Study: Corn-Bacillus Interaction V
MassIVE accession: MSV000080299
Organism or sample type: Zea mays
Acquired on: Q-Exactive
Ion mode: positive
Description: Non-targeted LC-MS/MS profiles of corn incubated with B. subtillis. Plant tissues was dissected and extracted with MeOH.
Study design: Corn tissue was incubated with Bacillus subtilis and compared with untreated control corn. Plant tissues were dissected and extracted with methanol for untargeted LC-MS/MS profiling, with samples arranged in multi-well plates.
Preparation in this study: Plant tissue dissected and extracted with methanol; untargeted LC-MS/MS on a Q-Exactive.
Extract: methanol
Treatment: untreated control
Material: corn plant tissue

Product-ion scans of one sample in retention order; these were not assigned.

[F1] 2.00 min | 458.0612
mass,relative abundance
84.9606,12
98.9764,14
144.9822,10
158.9990,11
162.9934,13
219.0210,16
226.0395,13
254.0337,100
255.0370,15
270.0282,60
272.0443,91
282.0277,15
288.0445,15
292.0128,14
294.0283,98
295.0309,14
310.0234,18
312.0385,66

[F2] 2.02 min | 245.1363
mass,relative abundance
84.9605,2
86.0975,7
124.0871,25
222.9039,1
245.1360,100

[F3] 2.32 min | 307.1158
mass,relative abundance
84.9606,4
100.0763,3
124.0881,5
171.0782,3
189.2258,3
191.0713,3
307.1200,100

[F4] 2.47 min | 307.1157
mass,relative abundance
95.0860,3
109.1022,3
136.0516,3
204.0169,3
209.8038,3
245.1184,4
307.1194,100

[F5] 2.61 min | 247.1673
mass,relative abundance
84.9603,5
105.0346,5
124.0870,100
125.0911,11
226.0491,11

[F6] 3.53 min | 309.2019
mass,relative abundance
81.0706,5
99.0457,3
101.0608,4
111.0452,2
123.0818,3
123.1180,3
125.8478,3
126.0202,2
202.1097,3
231.9589,3
293.1766,3
309.2026,100

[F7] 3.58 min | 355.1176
mass,relative abundance
81.0706,4
90.9767,27
109.0659,10
137.0598,100
138.0647,11
220.9349,20
231.0683,8
288.9258,8
308.9027,3

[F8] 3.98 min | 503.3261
mass,relative abundance
81.0704,3
81.9568,2
86.0155,2
90.9776,3
93.0701,3
95.0864,3
107.0863,3
123.1176,4
140.1062,2
147.1186,3
326.2087,2
395.2889,2
441.3431,3
503.3203,100

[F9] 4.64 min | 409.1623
mass,relative abundance
80.9487,6
81.0703,5
82.9457,5
86.0973,5
90.9771,4
109.0664,3
123.1182,4
158.1553,6
272.1190,4
319.2008,6
337.2099,9
409.1613,100

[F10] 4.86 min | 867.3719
mass,relative abundance
119.1338,6
175.9416,7
184.0746,7
208.0019,26
437.1927,45
453.1678,100
454.1757,12
709.7689,10

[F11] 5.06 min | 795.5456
mass,relative abundance
86.0970,1
184.0734,6
795.5444,100

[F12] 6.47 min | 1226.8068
mass,relative abundance
203.1066,18
204.1098,4
219.1745,10
259.1690,100
260.1724,28

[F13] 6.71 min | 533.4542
mass,relative abundance
81.0706,1
105.0016,2
533.4540,100
